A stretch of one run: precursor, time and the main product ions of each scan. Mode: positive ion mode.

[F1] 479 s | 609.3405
607.313 (60) 609.340 (999)

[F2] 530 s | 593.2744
337.107 (49) 533.255 (197) 534.252 (69) 591.263 (76) 593.276 (999)

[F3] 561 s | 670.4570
337.101 (54) 573.483 (78) 574.490 (63) 575.504 (63) 667.392 (106) 668.399 (63) 670.457 (999)

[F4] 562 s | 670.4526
573.483 (57) 575.514 (61) 667.409 (74) 670.455 (999)

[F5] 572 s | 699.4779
117.096 (57) 573.473 (47) 575.501 (269) 576.511 (92) 699.476 (999)

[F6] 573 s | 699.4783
233.175 (42) 263.238 (37) 337.103 (43) 447.298 (41) 573.491 (71) 575.506 (145) 576.506 (103) 577.522 (52)
699.474 (999)

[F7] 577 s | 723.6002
148.997 (11) 261.233 (9) 335.256 (10) 595.472 (41) 596.477 (20) 597.478 (11) 599.489 (12) 603.551 (9)
723.601 (999)

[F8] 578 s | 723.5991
135.117 (39) 148.998 (104) 183.045 (34) 261.218 (27) 263.232 (28) 335.254 (26) 551.501 (28) 595.472 (162)
596.476 (104) 597.486 (53) 598.499 (26) 601.517 (35) 723.602 (999)

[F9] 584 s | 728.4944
175.133 (33) 183.040 (49) 599.502 (80) 600.495 (30) 601.523 (39) 603.534 (210) 604.533 (129) 605.538 (51)
606.552 (43) 725.516 (33) 728.497 (999)

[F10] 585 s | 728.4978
117.090 (33) 135.118 (28) 148.999 (32) 175.133 (34) 183.041 (31) 337.105 (41) 447.293 (27) 563.370 (31)
599.510 (52) 600.510 (33) 601.519 (77) 603.535 (180) 604.537 (99) 605.547 (71) 725.499 (52) 728.496 (999)

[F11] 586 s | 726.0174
148.999 (959) 175.137 (375) 183.038 (339) 233.173 (325) 337.103 (883) 338.108 (523) 447.295 (444) 577.521 (274)
596.478 (418) 597.481 (905) 598.486 (350) 599.507 (693) 600.513 (274) 601.528 (685) 602.528 (339) 603.543 (999)
605.558 (321) 723.598 (278) 724.490 (310)

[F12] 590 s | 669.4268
573.487 (140) 646.429 (105) 646.930 (108) 667.398 (119) 669.430 (999)

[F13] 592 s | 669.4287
575.501 (140) 646.435 (80) 646.916 (64) 667.404 (128) 669.430 (999)

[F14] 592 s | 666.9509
646.420 (999)

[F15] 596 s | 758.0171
183.046 (37) 184.072 (444) 337.107 (33) 505.337 (35) 621.414 (37) 631.567 (203) 632.574 (80) 755.456 (95)
756.449 (61) 758.019 (999)

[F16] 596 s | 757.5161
175.135 (21) 184.074 (229) 331.211 (20) 389.249 (27) 447.291 (32) 563.373 (19) 629.552 (22) 631.563 (89)
632.568 (46) 755.462 (44) 757.518 (999)

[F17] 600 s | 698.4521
87.044 (55) 109.104 (25) 148.996 (54) 261.217 (26) 313.270 (34) 337.106 (26) 337.270 (31) 359.199 (32)
573.485 (107) 575.505 (245) 576.512 (56) 577.517 (50) 597.484 (38) 598.477 (34) 599.515 (37) 675.447 (96)
675.959 (48) 696.466 (25) 698.452 (999)

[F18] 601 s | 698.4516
148.999 (45) 183.041 (40) 239.234 (50) 263.237 (42) 551.500 (50) 573.487 (47) 575.505 (230) 576.507 (96)
597.483 (108) 598.503 (32) 600.506 (42) 601.518 (35) 675.470 (36) 675.937 (65) 676.445 (40) 698.451 (999)

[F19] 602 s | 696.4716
148.999 (230) 533.336 (198) 551.505 (540) 573.494 (418) 575.504 (999) 597.488 (711) 675.453 (300) 675.964 (498)

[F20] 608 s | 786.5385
157.104 (18) 184.074 (165) 185.076 (30) 244.166 (25) 331.208 (23) 337.167 (20) 365.136 (37) 389.253 (46)
447.289 (25) 505.342 (21) 563.387 (21) 599.518 (18) 603.538 (21) 621.428 (27) 659.599 (34) 786.537 (999)

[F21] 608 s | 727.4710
109.103 (53) 148.997 (125) 183.042 (76) 245.227 (39) 263.235 (80) 337.102 (49) 337.275 (46) 338.278 (35)
341.302 (43) 533.331 (45) 598.494 (60) 599.501 (131) 600.510 (81) 601.495 (51) 601.526 (83) 602.531 (51)
603.417 (35) 603.535 (522) 604.538 (105) 605.557 (96) 704.470 (61) 704.976 (75) 705.466 (46) 724.502 (57)
725.495 (78) 727.470 (999)

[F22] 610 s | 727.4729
87.045 (43) 95.087 (24) 148.998 (117) 183.042 (25) 203.128 (28) 263.236 (47) 265.246 (24) 337.268 (34)
359.212 (37) 417.248 (26) 475.288 (41) 577.520 (41) 598.475 (42) 599.507 (163) 600.508 (83) 601.516 (72)
603.536 (312) 604.536 (130) 605.547 (42) 606.561 (26) 627.465 (31) 649.397 (47) 704.467 (56) 704.964 (54)
705.475 (41) 724.491 (47) 725.472 (37) 727.470 (999)

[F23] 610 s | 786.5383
157.104 (13) 175.135 (24) 184.073 (115) 185.079 (14) 186.124 (35) 255.160 (14) 365.133 (15) 389.252 (23)
447.292 (36) 448.294 (15) 505.331 (21) 599.502 (13) 603.536 (16) 621.412 (15) 659.592 (34) 679.456 (15)
737.500 (28) 784.542 (15) 786.539 (999)

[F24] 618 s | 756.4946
87.044 (33) 123.123 (32) 148.998 (38) 184.073 (87) 337.109 (30) 369.334 (27) 417.247 (28) 533.327 (28)
591.372 (34) 605.536 (34) 627.515 (28) 629.549 (29) 631.568 (142) 632.566 (55) 734.491 (26) 753.532 (43)
754.543 (38) 756.493 (999)

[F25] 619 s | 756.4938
87.044 (52) 148.998 (35) 183.044 (21) 184.073 (74) 261.170 (25) 337.103 (31) 337.279 (19) 341.194 (26)
369.335 (23) 417.250 (22) 533.327 (32) 627.509 (21) 627.541 (23) 629.535 (28) 630.550 (47) 631.564 (115)
632.565 (67) 633.573 (19) 649.421 (32) 650.433 (29) 707.448 (36) 733.484 (36) 733.988 (41) 734.490 (20)
753.525 (26) 754.543 (25) 756.491 (999)

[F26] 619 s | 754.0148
87.045 (176) 148.997 (999) 175.137 (168) 184.075 (292) 337.105 (176) 417.242 (224) 475.286 (163) 533.327 (158)
591.375 (191) 603.535 (319) 604.543 (131) 625.517 (631) 626.519 (295) 627.528 (173) 629.543 (173) 631.563 (420)
632.570 (139) 649.418 (262) 733.487 (252) 751.526 (770)

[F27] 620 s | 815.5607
175.136 (35) 184.075 (95) 186.127 (32) 337.104 (405) 337.173 (24) 338.112 (76) 389.251 (52) 447.296 (35)
505.336 (26) 621.422 (25) 629.557 (27) 631.568 (41) 632.563 (31) 673.621 (80) 674.616 (45) 815.560 (999)

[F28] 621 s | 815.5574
117.092 (24) 157.106 (17) 175.129 (15) 184.074 (54) 186.123 (23) 215.144 (13) 313.199 (18) 337.104 (149)
338.109 (36) 389.245 (14) 447.292 (40) 505.341 (18) 506.327 (13) 563.371 (13) 621.422 (13) 631.570 (30)
632.563 (18) 673.609 (75) 674.632 (23) 675.621 (14) 679.470 (16) 737.511 (18) 815.559 (999)

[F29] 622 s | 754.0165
87.041 (122) 148.998 (999) 184.070 (97) 337.105 (198) 417.249 (161) 475.286 (111) 533.314 (108) 603.541 (167)
604.539 (127) 605.544 (119) 625.513 (519) 626.516 (203) 627.532 (218) 629.555 (97) 631.574 (426) 632.572 (109)
733.498 (158) 751.524 (756)

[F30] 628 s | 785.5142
87.044 (47) 184.073 (117) 337.104 (34) 417.246 (47) 475.287 (28) 533.331 (61) 591.381 (28) 599.495 (27)
603.529 (42) 649.403 (27) 650.431 (35) 657.583 (24) 659.593 (42) 660.605 (27) 707.453 (23) 763.003 (28)
765.493 (34) 783.036 (30) 783.548 (29) 785.512 (999)

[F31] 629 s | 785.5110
87.045 (34) 184.075 (52) 203.126 (16) 206.140 (23) 337.107 (20) 341.198 (18) 417.252 (27) 475.293 (20)
533.328 (42) 591.364 (44) 592.386 (15) 599.502 (15) 649.414 (39) 659.596 (32) 660.600 (26) 707.452 (24)
762.499 (31) 763.007 (35) 763.508 (17) 785.514 (999)

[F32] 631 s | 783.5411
109.102 (196) 183.041 (192) 184.073 (999) 200.121 (228) 337.168 (235) 417.245 (276) 475.279 (376) 533.332 (295)
599.508 (240) 654.560 (266) 659.600 (513) 660.604 (249) 707.457 (254) 762.504 (242) 763.012 (398) 766.506 (206)
780.554 (314) 781.189 (302)

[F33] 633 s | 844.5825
117.093 (23) 157.106 (18) 157.124 (34) 175.135 (45) 184.072 (26) 233.173 (20) 331.210 (23) 337.108 (33)
389.252 (32) 447.297 (56) 505.333 (45) 563.361 (19) 621.414 (28) 679.463 (38) 737.501 (35) 844.579 (999)

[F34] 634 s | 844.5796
115.076 (16) 117.092 (46) 157.104 (31) 175.133 (14) 215.151 (21) 233.171 (14) 244.163 (19) 270.906 (14)
331.209 (28) 337.103 (25) 371.235 (13) 389.249 (25) 447.294 (44) 505.332 (36) 563.374 (41) 564.382 (18)
621.415 (29) 679.455 (25) 737.502 (25) 795.544 (18) 842.605 (14) 844.582 (999)

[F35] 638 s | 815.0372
87.045 (40) 200.121 (23) 203.135 (19) 337.107 (28) 417.250 (47) 475.292 (25) 533.323 (40) 591.383 (22)
631.575 (22) 632.567 (21) 649.408 (41) 685.622 (24) 707.459 (44) 765.502 (25) 791.526 (31) 813.095 (18)
815.035 (999)

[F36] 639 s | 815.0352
87.047 (24) 200.117 (34) 203.127 (32) 337.107 (39) 359.210 (17) 417.245 (47) 475.287 (51) 533.334 (24)
591.369 (34) 631.565 (21) 649.415 (43) 673.610 (26) 674.617 (16) 707.451 (27) 765.500 (31) 766.512 (20)
791.523 (26) 792.030 (30) 792.542 (16) 812.551 (24) 815.035 (999)

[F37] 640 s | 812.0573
87.043 (789) 115.077 (557) 184.072 (570) 200.123 (456) 203.129 (433) 229.145 (442) 337.107 (420) 417.249 (999)
475.294 (543) 476.294 (516) 533.326 (671) 591.374 (716) 649.419 (707) 650.417 (424) 673.613 (370) 685.610 (484)
686.617 (470) 707.456 (693) 766.504 (360) 791.525 (479) 812.058 (470)

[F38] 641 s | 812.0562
157.127 (719) 337.103 (833) 417.243 (589) 475.286 (868) 533.332 (910) 649.409 (672) 685.613 (826) 765.505 (868)
791.519 (999)

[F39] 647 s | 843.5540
87.043 (25) 157.124 (26) 200.121 (19) 229.143 (19) 341.193 (29) 359.201 (19) 417.244 (23) 475.287 (53)
533.327 (36) 591.375 (39) 592.370 (23) 649.414 (45) 650.412 (26) 707.451 (39) 765.499 (37) 766.499 (20)
820.546 (35) 841.077 (31) 841.572 (29) 843.554 (999)

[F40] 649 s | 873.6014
157.124 (26) 175.134 (52) 186.130 (23) 244.168 (30) 389.257 (29) 447.289 (55) 505.332 (29) 563.379 (48)
621.417 (45) 679.456 (23) 737.503 (25) 873.602 (999)

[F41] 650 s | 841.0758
87.045 (577) 175.133 (456) 200.120 (500) 203.128 (505) 258.168 (555) 337.103 (719) 341.201 (445) 417.245 (708)
475.286 (609) 476.292 (609) 533.325 (829) 591.369 (950) 649.413 (999) 650.425 (609) 707.458 (823) 708.452 (593)
765.491 (736) 823.537 (461) 841.075 (560)

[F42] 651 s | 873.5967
157.106 (50) 215.143 (54) 337.105 (32) 389.247 (53) 563.372 (44) 621.424 (40) 622.421 (34) 737.498 (37)
873.604 (999)

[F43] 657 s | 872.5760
87.044 (28) 99.081 (18) 157.121 (18) 229.143 (18) 359.205 (26) 417.242 (37) 475.288 (59) 533.331 (68)
591.368 (28) 592.372 (29) 649.416 (51) 707.451 (20) 765.494 (26) 766.494 (18) 805.538 (18) 823.539 (27)
824.546 (20) 870.093 (31) 872.575 (999)

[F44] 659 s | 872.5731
87.045 (27) 117.089 (13) 157.122 (22) 200.122 (49) 203.125 (17) 417.249 (31) 418.249 (17) 475.289 (61)
533.330 (67) 534.330 (41) 591.367 (41) 592.370 (18) 649.414 (39) 650.423 (23) 707.462 (28) 708.453 (14)
765.500 (26) 766.493 (16) 823.537 (21) 824.540 (13) 850.074 (21) 870.101 (44) 870.599 (31) 872.576 (999)

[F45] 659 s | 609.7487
331.212 (52) 607.410 (123) 607.525 (52) 607.743 (49) 609.746 (999)

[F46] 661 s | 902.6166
175.133 (33) 186.124 (27) 215.144 (38) 244.170 (30) 505.335 (29) 621.423 (52) 737.493 (34) 795.540 (28)
900.158 (34) 902.622 (999)

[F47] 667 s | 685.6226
105.069 (95) 122.096 (27) 131.088 (38) 145.101 (30) 337.107 (33) 355.295 (26) 356.302 (45) 384.327 (606)
385.288 (26) 385.330 (226) 386.252 (27) 386.343 (999) 387.345 (287) 388.356 (41) 401.353 (206) 402.355 (51)
403.368 (215) 404.372 (87) 457.198 (25) 513.258 (109) 514.252 (26) 569.316 (66) 570.323 (26) 625.376 (36)
647.372 (84) 667.619 (163) 668.615 (97) 683.442 (41)

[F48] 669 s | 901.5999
87.045 (36) 99.080 (20) 115.077 (18) 157.123 (30) 200.124 (38) 229.138 (14) 287.192 (17) 359.207 (14)
417.249 (45) 475.289 (36) 531.317 (15) 533.330 (52) 534.328 (24) 591.372 (41) 592.368 (15) 649.412 (50)
650.422 (20) 707.455 (32) 765.501 (22) 766.506 (19) 823.539 (29) 824.538 (23) 879.613 (20) 881.584 (18)
899.120 (32) 899.619 (23) 901.597 (999)

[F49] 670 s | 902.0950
87.045 (25) 99.080 (38) 157.121 (16) 200.123 (36) 229.144 (19) 417.245 (24) 475.292 (44) 533.331 (39)
591.369 (52) 592.367 (16) 649.407 (36) 707.458 (42) 708.462 (28) 765.496 (31) 767.503 (18) 823.538 (24)
824.499 (14) 879.110 (23) 881.586 (21) 882.574 (14) 899.115 (34) 899.614 (37) 900.114 (16) 902.098 (999)

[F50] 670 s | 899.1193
87.045 (712) 99.080 (346) 229.145 (562) 258.165 (397) 417.244 (594) 475.287 (791) 533.334 (999) 534.334 (389)
591.376 (598) 592.379 (421) 649.415 (692) 707.464 (523) 765.498 (799) 766.499 (381) 824.538 (374) 878.585 (319)
882.564 (342)

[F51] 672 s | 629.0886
380.747 (43) 438.281 (44) 467.310 (47) 505.339 (66) 563.372 (51) 621.423 (71) 626.752 (85) 627.086 (115)
627.417 (71) 629.093 (999)

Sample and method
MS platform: maXis
Run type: blank
Method: no injection blank
Dataset: GFOP - Food - Plate2 fruit vegetable
